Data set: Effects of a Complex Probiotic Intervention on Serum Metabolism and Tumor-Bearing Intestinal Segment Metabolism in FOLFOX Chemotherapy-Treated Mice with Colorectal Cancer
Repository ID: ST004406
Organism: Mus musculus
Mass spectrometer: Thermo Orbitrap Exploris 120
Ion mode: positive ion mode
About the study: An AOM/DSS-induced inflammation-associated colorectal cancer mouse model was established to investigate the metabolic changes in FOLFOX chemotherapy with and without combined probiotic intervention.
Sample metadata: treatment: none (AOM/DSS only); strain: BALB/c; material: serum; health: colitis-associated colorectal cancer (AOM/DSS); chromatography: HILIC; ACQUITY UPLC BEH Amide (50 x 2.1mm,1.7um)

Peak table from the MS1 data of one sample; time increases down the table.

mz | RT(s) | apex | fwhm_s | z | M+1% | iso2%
710.570 | 173 | 3.4e5 | 3 | 1 | 69 | -
718.555 | 173 | 3.1e5 | 3 | - | - | -
127.019 | 173 | 3.0e5 | 3 | - | - | -
273.019 | 173 | 2.9e5 | 3 | - | - | -
115.087 | 173 | 2.7e5 | 13 | - | - | -
586.056 | 173 | 2.7e5 | 3 | - | - | -
219.076 | 173 | 2.6e5 | 6 | - | - | -
378.047 | 173 | 2.3e5 | 3 | - | - | -
1020.092 | 173 | 2.3e5 | 3 | - | - | -
781.061 | 173 | 2.2e5 | 3 | - | - | -
824.592 | 173 | 2.2e5 | 3 | - | - | -
150.000 | 173 | 2.2e5 | 3 | - | - | -
958.588 | 173 | 2.2e5 | 3 | - | - | -
887.098 | 173 | 2.1e5 | 3 | 1 | 81 | -
541.017 | 173 | 2.0e5 | 4 | - | - | -
835.582 | 173 | 2.0e5 | 3 | - | - | -
825.591 | 173 | 1.9e5 | 3 | - | - | -
782.061 | 173 | 1.9e5 | 3 | 2 | 70 | -
1022.095 | 173 | 1.9e5 | 3 | - | - | -
235.071 | 173 | 1.9e5 | 6 | - | - | -
170.092 | 173 | 1.7e5 | 13 | - | - | -
836.582 | 173 | 1.7e5 | 3 | - | - | -
833.074 | 173 | 1.7e5 | 3 | 2 | 145 | -
949.606 | 173 | 1.7e5 | 3 | 1 | 81 | -
1148.119 | 173 | 1.7e5 | 3 | - | - | -
1032.091 | 173 | 1.6e5 | 3 | - | - | -
594.039 | 173 | 1.6e5 | 3 | - | - | -
843.569 | 173 | 1.5e5 | 3 | - | - | -
700.078 | 173 | 1.5e5 | 3 | - | - | -
129.102 | 173 | 1.5e5 | 20 | - | - | -
968.582 | 173 | 1.4e5 | 3 | - | - | -
1039.079 | 173 | 1.4e5 | 3 | - | - | -
895.582 | 173 | 1.3e5 | 3 | - | - | -
1020.595 | 173 | 1.2e5 | 3 | - | - | -
1031.089 | 173 | 1.2e5 | 3 | - | - | -
112.050 | 173 | 1.1e5 | 14 | - | - | -
265.093 | 173 | 1.0e5 | 7 | - | - | -
99.055 | 173 | 9.1e4 | 19 | - | - | -
375.145 | 173 | 8.0e4 | 5 | - | - | -
143.118 | 174 | 3.3e6 | 3 | 1 | 8 | -
707.563 | 174 | 6.4e5 | 3 | 2 | 44 | -
249.098 | 174 | 4.2e5 | 5 | - | - | -
168.077 | 174 | 3.6e5 | 10 | - | - | -
101.071 | 174 | 3.4e5 | 11 | - | - | -
236.103 | 174 | 3.0e5 | 7 | - | - | -
127.123 | 174 | 2.7e5 | 7 | - | - | -
762.084 | 174 | 2.7e5 | 3 | - | - | -
255.134 | 174 | 2.0e5 | 3 | - | - | -
145.097 | 174 | 1.9e5 | 6 | - | - | -
190.082 | 174 | 1.8e5 | 4 | - | - | -
309.166 | 174 | 1.6e5 | 10 | - | - | -
197.053 | 174 | 7.9e4 | 7 | - | - | -
171.076 | 175 | 1.3e6 | 4 | - | - | -
582.547 | 175 | 1.3e6 | 5 | 1 | 58 | 17
457.532 | 175 | 1.0e6 | 5 | 2 | 28 | -
520.040 | 175 | 8.7e5 | 5 | - | - | -
133.097 | 175 | 8.3e5 | 11 | - | - | -
645.055 | 175 | 8.2e5 | 4 | 2 | 40 | -
162.076 | 175 | 6.4e5 | 5 | - | - | -
646.054 | 175 | 5.3e5 | 3 | 1 | 25 | -
574.559 | 175 | 5.2e5 | 4 | 2 | 40 | -
789.046 | 175 | 5.2e5 | 5 | - | - | -
160.097 | 175 | 4.4e5 | 6 | - | - | -
914.060 | 175 | 4.3e5 | 4 | 1 | 34 | -
637.071 | 175 | 4.3e5 | 3 | 1 | 60 | -
583.048 | 175 | 4.1e5 | 3 | - | - | -
575.558 | 175 | 3.5e5 | 3 | 2 | 38 | -
458.531 | 175 | 3.5e5 | 5 | - | - | -
168.044 | 175 | 3.5e5 | 3 | - | - | -
404.510 | 175 | 3.3e5 | 3 | - | - | -
266.054 | 175 | 2.6e5 | 7 | - | - | -
274.165 | 175 | 2.3e5 | 4 | - | - | -
770.568 | 175 | 1.8e5 | 3 | 1 | 61 | -
168.066 | 175 | 1.8e5 | 3 | - | - | -
88.039 | 175 | 1.7e5 | 3 | - | - | -
270.010 | 175 | 3.1e6 | 3 | - | - | -
262.552 | 175 | 2.6e6 | 3 | - | - | -
398.021 | 175 | 2.4e6 | 3 | 1 | 21 | 22
89.035 | 175 | 1.6e6 | 11 | - | - | -
180.087 | 175 | 1.4e6 | 5 | - | - | -
198.097 | 175 | 1.4e6 | 4 | - | - | -
453.070 | 175 | 1.2e6 | 3 | 1 | 37 | 26
332.518 | 175 | 1.1e6 | 3 | - | - | -
397.021 | 175 | 1.1e6 | 3 | - | - | -
396.524 | 175 | 1.0e6 | 3 | - | - | -
539.014 | 175 | 9.8e5 | 2 | - | - | -
579.082 | 175 | 9.1e5 | 3 | 1 | 29 | -
172.520 | 175 | 7.5e5 | 3 | - | - | -
288.983 | 175 | 6.3e5 | 3 | - | - | -
664.030 | 175 | 6.0e5 | 5 | - | - | -
271.008 | 175 | 6.0e5 | 3 | - | - | -
244.108 | 175 | 5.7e5 | 7 | 1 | 15 | -
276.156 | 175 | 5.4e5 | 3 | - | - | -
352.129 | 175 | 5.1e5 | 4 | 1 | 22 | -
250.080 | 175 | 4.8e5 | 6 | - | - | -
324.529 | 175 | 4.8e5 | 3 | - | - | -
286.108 | 175 | 4.2e5 | 5 | - | - | -
235.027 | 175 | 3.9e5 | 3 | - | - | -
298.138 | 175 | 3.5e5 | 3 | - | - | -
227.103 | 175 | 3.4e5 | 5 | - | - | -
270.511 | 175 | 3.3e5 | 3 | - | - | -
386.147 | 175 | 3.3e5 | 4 | - | - | -
262.022 | 175 | 3.3e5 | 3 | - | - | -
531.028 | 175 | 2.9e5 | 2 | - | - | -
406.012 | 175 | 2.8e5 | 3 | - | - | -
152.071 | 175 | 2.7e5 | 4 | - | - | -
333.515 | 175 | 2.5e5 | 4 | - | - | -
273.006 | 175 | 2.5e5 | 3 | - | - | -
601.521 | 175 | 2.4e5 | 4 | - | - | -
354.145 | 175 | 2.4e5 | 3 | - | - | -
145.049 | 175 | 2.2e5 | 4 | - | - | -
397.522 | 175 | 2.1e5 | 4 | - | - | -
532.026 | 175 | 2.0e5 | 5 | - | - | -
306.994 | 175 | 1.9e5 | 3 | - | - | -
144.066 | 175 | 1.9e5 | 18 | - | - | -
791.043 | 175 | 1.8e5 | 4 | - | - | -
297.535 | 175 | 1.6e5 | 3 | - | - | -
223.006 | 175 | 1.6e5 | 7 | - | - | -
314.033 | 175 | 1.4e5 | 3 | - | - | -
666.027 | 175 | 1.4e5 | 4 | - | - | -
364.055 | 175 | 1.4e5 | 3 | - | - | -
203.036 | 175 | 1.4e5 | 3 | - | - | -
97.028 | 175 | 1.1e5 | 3 | - | - | -
193.061 | 175 | 1.0e5 | 3 | - | - | -
226.080 | 175 | 7.7e4 | 3 | - | - | -
137.071 | 176 | 2.6e6 | 6 | 1 | 7 | -
200.044 | 176 | 2.0e6 | 3 | 2 | 13 | -
106.086 | 176 | 2.0e6 | 3 | - | - | -
524.096 | 176 | 2.0e6 | 3 | 1 | 18 | -
328.055 | 176 | 1.9e6 | 3 | 1 | 19 | 19
290.076 | 176 | 1.6e6 | 3 | - | - | -
462.077 | 176 | 1.5e6 | 3 | - | - | -
122.081 | 176 | 9.2e5 | 12 | - | - | -
435.058 | 176 | 8.1e5 | 2 | - | - | -
204.995 | 176 | 5.5e5 | 7 | - | - | -
99.092 | 176 | 4.9e5 | 14 | - | - | -
169.986 | 176 | 3.0e5 | 3 | - | - | -
276.101 | 176 | 2.9e5 | 3 | - | - | -
178.071 | 176 | 2.7e5 | 5 | - | - | -
130.050 | 176 | 2.6e5 | 6 | - | - | -
84.044 | 176 | 2.0e5 | 15 | - | - | -
228.098 | 176 | 2.0e5 | 3 | - | - | -
409.112 | 176 | 2.0e5 | 3 | - | - | -
323.040 | 176 | 1.9e5 | 3 | - | - | -
151.039 | 176 | 1.9e5 | 3 | - | - | -
114.055 | 176 | 1.7e5 | 7 | - | - | -
127.039 | 176 | 1.6e5 | 5 | - | - | -
246.022 | 176 | 1.5e5 | 7 | - | - | -
221.064 | 176 | 1.4e5 | 10 | - | - | -
189.018 | 176 | 1.3e5 | 5 | - | - | -
323.000 | 176 | 1.2e5 | 3 | - | - | -
72.081 | 177 | 3.1e6 | 3 | - | - | -
390.106 | 177 | 1.8e6 | 5 | - | - | -
406.080 | 177 | 1.4e6 | 14 | - | - | -
282.013 | 177 | 1.4e6 | 3 | - | - | -
74.024 | 177 | 7.9e5 | 3 | - | - | -
307.026 | 177 | 2.9e5 | 6 | - | - | -
399.080 | 177 | 1.8e5 | 3 | - | - | -
202.108 | 177 | 1.8e5 | 3 | - | - | -
579.151 | 177 | 1.6e5 | 3 | - | - | -
219.019 | 177 | 1.6e5 | 4 | - | - | -
595.126 | 177 | 1.5e5 | 4 | - | - | -
202.069 | 177 | 1.4e5 | 14 | - | - | -
280.042 | 177 | 1.2e5 | 5 | - | - | -
184.003 | 177 | 1.2e5 | 4 | - | - | -
228.084 | 177 | 1.0e5 | 3 | - | - | -
309.043 | 177 | 9.6e4 | 4 | - | - | -
188.103 | 177 | 9.0e4 | 3 | - | - | -
130.159 | 177 | 8.4e4 | 6 | - | - | -
243.095 | 177 | 6.4e5 | 3 | - | - | -
263.074 | 177 | 5.9e5 | 6 | - | - | -
153.088 | 177 | 3.1e5 | 9 | - | - | -
430.162 | 177 | 3.1e5 | 14 | - | - | -
302.085 | 177 | 2.3e5 | 12 | - | - | -
330.098 | 177 | 1.4e5 | 13 | - | - | -
241.093 | 177 | 9.7e4 | 4 | - | - | -
92.016 | 177 | 9.3e4 | 10 | - | - | -
457.162 | 177 | 9.2e4 | 3 | - | - | -
175.144 | 177 | 8.0e4 | 3 | - | - | -
169.058 | 178 | 8.1e5 | 2 | - | - | -
145.134 | 178 | 6.3e5 | 3 | - | - | -
429.058 | 178 | 2.8e5 | 3 | - | - | -
349.073 | 178 | 2.6e5 | 3 | - | - | -
269.111 | 178 | 2.4e5 | 3 | - | - | -
232.118 | 178 | 2.1e5 | 11 | - | - | -
318.059 | 178 | 1.8e5 | 6 | - | - | -
365.047 | 178 | 1.6e5 | 3 | - | - | -
184.090 | 178 | 1.3e5 | 4 | - | - | -
230.064 | 178 | 1.1e5 | 3 | - | - | -
292.127 | 178 | 9.1e4 | 13 | - | - | -
145.108 | 178 | 8.3e4 | 4 | - | - | -
166.051 | 178 | 7.9e4 | 3 | - | - | -
302.063 | 178 | 7.6e4 | 3 | - | - | -
116.082 | 178 | 7.1e4 | 3 | - | - | -
139.123 | 178 | 6.8e4 | 4 | - | - | -
75.055 | 178 | 6.5e4 | 3 | - | - | -
290.269 | 178 | 6.3e4 | 4 | - | - | -
119.090 | 179 | 3.3e6 | 3 | 1 | 7 | -
127.098 | 179 | 1.2e6 | 17 | 1 | 6 | -
162.112 | 179 | 9.0e5 | 3 | - | - | -
130.097 | 179 | 8.8e5 | 18 | 1 | 5 | -
262.165 | 179 | 6.4e5 | 4 | - | - | -
146.081 | 179 | 4.7e5 | 3 | - | - | -
129.066 | 179 | 3.7e5 | 5 | - | - | -
216.054 | 179 | 3.3e5 | 3 | - | - | -
200.023 | 179 | 2.9e5 | 6 | - | - | -
189.160 | 179 | 2.7e5 | 16 | - | - | -
196.023 | 179 | 2.4e5 | 3 | - | - | -
112.087 | 179 | 2.1e5 | 18 | - | - | -
200.077 | 179 | 1.8e5 | 3 | - | - | -
183.085 | 179 | 1.7e5 | 3 | - | - | -
142.086 | 179 | 1.6e5 | 12 | - | - | -
234.027 | 179 | 1.2e5 | 3 | - | - | -
232.154 | 179 | 1.1e5 | 3 | - | - | -
279.048 | 179 | 1.1e5 | 14 | - | - | -
257.081 | 179 | 1.1e5 | 3 | - | - | -
180.978 | 179 | 1.1e5 | 3 | - | - | -
158.973 | 179 | 1.0e5 | 3 | - | - | -
73.078 | 179 | 1.0e5 | 3 | - | - | -
80.050 | 179 | 9.3e4 | 3 | - | - | -
346.072 | 179 | 9.3e4 | 3 | - | - | -
203.150 | 179 | 8.2e4 | 18 | - | - | -
216.134 | 179 | 8.2e4 | 3 | - | - | -
228.196 | 179 | 8.0e4 | 3 | - | - | -
184.045 | 179 | 7.7e4 | 3 | - | - | -
526.432 | 179 | 7.6e4 | 3 | - | - | -
171.113 | 179 | 7.3e4 | 3 | - | - | -
170.129 | 179 | 6.9e4 | 4 | - | - | -
157.975 | 179 | 6.4e4 | 3 | - | - | -
363.146 | 179 | 6.3e4 | 3 | - | - | -
188.128 | 179 | 2.3e6 | 3 | 1 | 9 | -
144.102 | 179 | 1.2e6 | 3 | - | - | -
375.099 | 179 | 7.8e5 | 3 | - | - | -
446.136 | 179 | 4.4e5 | 3 | - | - | -
402.098 | 179 | 2.9e5 | 3 | - | - | -
380.256 | 179 | 2.2e5 | 15 | - | - | -
497.320 | 179 | 2.0e5 | 3 | - | - | -
304.061 | 179 | 1.9e5 | 3 | - | - | -
172.097 | 179 | 1.3e5 | 3 | - | - | -
197.140 | 179 | 1.3e5 | 4 | - | - | -
225.207 | 179 | 1.0e5 | 19 | - | - | -
473.136 | 179 | 1.0e5 | 3 | - | - | -
141.005 | 179 | 9.8e4 | 4 | - | - | -
116.986 | 179 | 9.4e4 | 4 | - | - | -
331.062 | 179 | 9.2e4 | 3 | - | - | -
305.046 | 179 | 9.2e4 | 3 | - | - | -
167.048 | 179 | 9.1e4 | 5 | - | - | -
198.124 | 179 | 9.0e4 | 5 | - | - | -
279.093 | 179 | 8.9e4 | 5 | - | - | -
308.101 | 179 | 7.1e4 | 3 | - | - | -
318.191 | 180 | 1.3e6 | 2 | - | - | -
293.063 | 180 | 1.1e6 | 2 | - | - | -
276.181 | 180 | 3.8e5 | 2 | - | - | -
199.059 | 180 | 3.3e5 | 3 | - | - | -
180.102 | 180 | 2.7e5 | 2 | - | - | -
281.090 | 180 | 1.2e5 | 3 | - | - | -
205.086 | 180 | 9.7e4 | 4 | - | - | -
241.155 | 181 | 1.6e6 | 3 | - | - | -
530.294 | 181 | 1.5e6 | 3 | - | - | -
182.081 | 181 | 9.9e5 | 3 | - | - | -
85.028 | 181 | 7.5e5 | 3 | - | - | -
205.121 | 181 | 5.7e5 | 2 | - | - | -
145.050 | 181 | 4.9e5 | 3 | - | - | -
382.272 | 181 | 1.3e5 | 15 | - | - | -
165.055 | 181 | 9.5e4 | 4 | - | - | -
294.929 | 182 | 1.3e6 | 6 | 1 | 7 | 13
279.111 | 182 | 1.2e6 | 3 | - | - | -
267.111 | 182 | 8.1e5 | 5 | - | - | -
278.952 | 182 | 5.5e5 | 6 | - | - | -
350.896 | 182 | 3.6e5 | 6 | - | - | -
257.993 | 182 | 3.4e5 | 3 | - | - | -
226.105 | 182 | 2.7e5 | 2 | - | - | -
396.791 | 182 | 2.0e5 | 6 | - | - | -
201.934 | 182 | 1.7e5 | 5 | - | - | -
226.084 | 182 | 1.6e5 | 5 | - | - | -
550.677 | 182 | 1.4e5 | 5 | - | - | -
312.902 | 182 | 1.2e5 | 6 | - | - | -
591.387 | 182 | 1.1e5 | 6 | - | - | -
334.865 | 182 | 9.8e4 | 8 | - | - | -
321.131 | 182 | 9.0e4 | 8 | - | - | -
538.009 | 182 | 2.1e6 | 3 | - | - | -
544.175 | 182 | 1.3e6 | 3 | - | - | -
392.907 | 182 | 1.2e6 | 4 | 1 | 11 | 21
389.952 | 182 | 9.8e5 | 3 | - | - | -
291.975 | 182 | 7.3e5 | 3 | - | - | -
166.951 | 182 | 5.7e5 | 4 | - | - | -
139.915 | 182 | 5.6e5 | 5 | - | - | -
490.884 | 182 | 4.3e5 | 4 | - | - | -
376.929 | 182 | 4.1e5 | 6 | 1 | 22 | 45
429.887 | 182 | 3.3e5 | 3 | - | - | -
274.910 | 182 | 3.3e5 | 5 | - | - | -
256.982 | 182 | 3.2e5 | 3 | - | - | -
487.930 | 182 | 3.2e5 | 3 | - | - | -
391.950 | 182 | 3.1e5 | 3 | - | - | -
670.720 | 182 | 3.1e5 | 3 | - | - | -
112.896 | 182 | 2.8e5 | 5 | - | - | -
347.941 | 182 | 2.8e5 | 3 | - | - | -
374.809 | 182 | 2.8e5 | 3 | - | - | -
182.058 | 182 | 2.1e5 | 3 | - | - | -
225.970 | 182 | 2.1e5 | 4 | - | - | -
532.804 | 182 | 1.9e5 | 3 | - | - | -
527.866 | 182 | 1.9e5 | 3 | - | - | -
474.906 | 182 | 1.9e5 | 3 | - | - | -
293.973 | 182 | 1.8e5 | 3 | - | - | -
249.964 | 182 | 1.6e5 | 3 | - | - | -
195.881 | 182 | 1.6e5 | 7 | - | - | -
512.720 | 182 | 1.5e5 | 5 | - | - | -
574.719 | 182 | 1.5e5 | 4 | - | - | -
492.882 | 182 | 1.4e5 | 4 | - | - | -
468.731 | 182 | 1.4e5 | 5 | - | - | -
362.905 | 182 | 1.4e5 | 3 | - | - | -
710.660 | 182 | 1.3e5 | 3 | - | - | -
612.816 | 182 | 1.3e5 | 3 | - | - | -
122.924 | 182 | 1.3e5 | 4 | - | - | -
208.014 | 182 | 1.3e5 | 4 | - | - | -
431.771 | 182 | 1.3e5 | 5 | - | - | -
476.764 | 182 | 1.1e5 | 3 | - | - | -
411.877 | 182 | 1.1e5 | 5 | - | - | -
293.859 | 182 | 1.1e5 | 3 | - | - | -
572.883 | 182 | 9.3e4 | 3 | - | - | -
547.361 | 182 | 8.6e4 | 6 | - | - | -
114.893 | 182 | 8.0e4 | 5 | - | - | -
165.930 | 182 | 7.8e4 | 6 | - | - | -
120.966 | 182 | 7.5e4 | 6 | - | - | -
530.847 | 183 | 3.4e6 | 3 | 1 | 9 | 16
395.098 | 183 | 2.7e6 | 3 | 1 | 13 | 14
568.784 | 183 | 2.4e6 | 3 | 1 | 9 | 42
666.761 | 183 | 2.4e6 | 3 | - | - | -
289.959 | 183 | 1.8e6 | 3 | - | - | -
205.998 | 183 | 1.8e6 | 3 | - | - | -
486.838 | 183 | 1.7e6 | 3 | - | - | -
583.891 | 183 | 1.6e6 | 3 | - | - | -
330.819 | 183 | 1.6e6 | 4 | - | - | -
428.796 | 183 | 1.5e6 | 4 | - | - | -
485.914 | 183 | 1.5e6 | 3 | - | - | -
316.920 | 183 | 1.4e6 | 4 | - | - | -
130.086 | 183 | 1.3e6 | 3 | - | - | -
412.765 | 183 | 1.3e6 | 5 | - | - | -
764.738 | 183 | 1.2e6 | 3 | - | - | -
389.935 | 183 | 1.2e6 | 3 | - | - | -
192.907 | 183 | 1.2e6 | 4 | - | - | -
218.943 | 183 | 1.1e6 | 5 | - | - | -
493.076 | 183 | 1.1e6 | 3 | - | - | -
724.803 | 183 | 1.1e6 | 3 | - | - | -
628.802 | 183 | 9.7e5 | 3 | - | - | -
584.815 | 183 | 9.2e5 | 3 | - | - | -
427.872 | 183 | 8.9e5 | 3 | - | - | -
336.890 | 183 | 8.6e5 | 3 | - | - | -
766.719 | 183 | 8.6e5 | 3 | - | - | -
591.053 | 183 | 8.6e5 | 3 | - | - | -
401.952 | 183 | 8.5e5 | 3 | - | - | -
180.872 | 183 | 8.5e5 | 5 | - | - | -
608.719 | 183 | 8.5e5 | 3 | - | - | -
472.785 | 183 | 8.3e5 | 4 | - | - | -
414.897 | 183 | 7.6e5 | 3 | - | - | -
526.773 | 183 | 7.1e5 | 3 | - | - | -
630.784 | 183 | 7.1e5 | 3 | - | - | -
488.836 | 183 | 6.9e5 | 3 | - | - | -
345.926 | 183 | 6.8e5 | 3 | - | - | -
430.794 | 183 | 6.7e5 | 4 | - | - | -
525.849 | 183 | 6.2e5 | 2 | - | - | -
300.121 | 183 | 6.2e5 | 3 | - | - | -
668.738 | 183 | 6.1e5 | 3 | 1 | 33 | -
806.654 | 183 | 5.7e5 | 3 | - | - | -
510.742 | 183 | 5.4e5 | 3 | - | - | -
624.750 | 183 | 5.2e5 | 3 | - | - | -
512.875 | 183 | 5.1e5 | 3 | - | - | -
586.813 | 183 | 5.0e5 | 3 | - | - | -
238.913 | 183 | 5.0e5 | 3 | - | - | -
274.852 | 183 | 4.7e5 | 4 | - | - | -
570.761 | 183 | 4.5e5 | 4 | - | - | -
706.696 | 183 | 4.0e5 | 3 | - | - | -
808.638 | 183 | 3.9e5 | 3 | - | - | -
610.721 | 183 | 3.9e5 | 3 | - | - | -
303.975 | 183 | 3.8e5 | 3 | - | - | -
454.833 | 183 | 3.7e5 | 4 | - | - | -
318.918 | 183 | 3.5e5 | 4 | - | - | -
474.784 | 183 | 3.5e5 | 3 | - | - | -
291.958 | 183 | 3.4e5 | 3 | - | - | -
429.870 | 183 | 3.4e5 | 2 | - | - | -
140.936 | 183 | 3.3e5 | 4 | - | - | -
474.803 | 183 | 3.2e5 | 3 | - | - | -
552.810 | 183 | 3.1e5 | 3 | - | - | -
610.852 | 183 | 3.0e5 | 3 | - | - | -
434.868 | 183 | 2.9e5 | 3 | - | - | -
356.856 | 183 | 2.9e5 | 4 | - | - | -
632.762 | 183 | 2.8e5 | 3 | - | - | -
194.905 | 183 | 2.8e5 | 3 | - | - | -
632.790 | 183 | 2.7e5 | 3 | - | - | -
237.892 | 183 | 2.6e5 | 4 | - | - | -
512.742 | 183 | 2.4e5 | 5 | - | - | -
650.787 | 183 | 2.4e5 | 3 | - | - | -
318.878 | 183 | 2.4e5 | 3 | - | - | -
514.873 | 183 | 2.3e5 | 3 | - | - | -
588.861 | 183 | 2.3e5 | 3 | - | - | -
388.861 | 183 | 2.3e5 | 3 | - | - | -
566.708 | 183 | 2.2e5 | 4 | - | - | -
966.641 | 183 | 2.2e5 | 3 | - | - | -
572.764 | 183 | 2.2e5 | 3 | - | - | -
371.963 | 183 | 2.1e5 | 3 | - | - | -
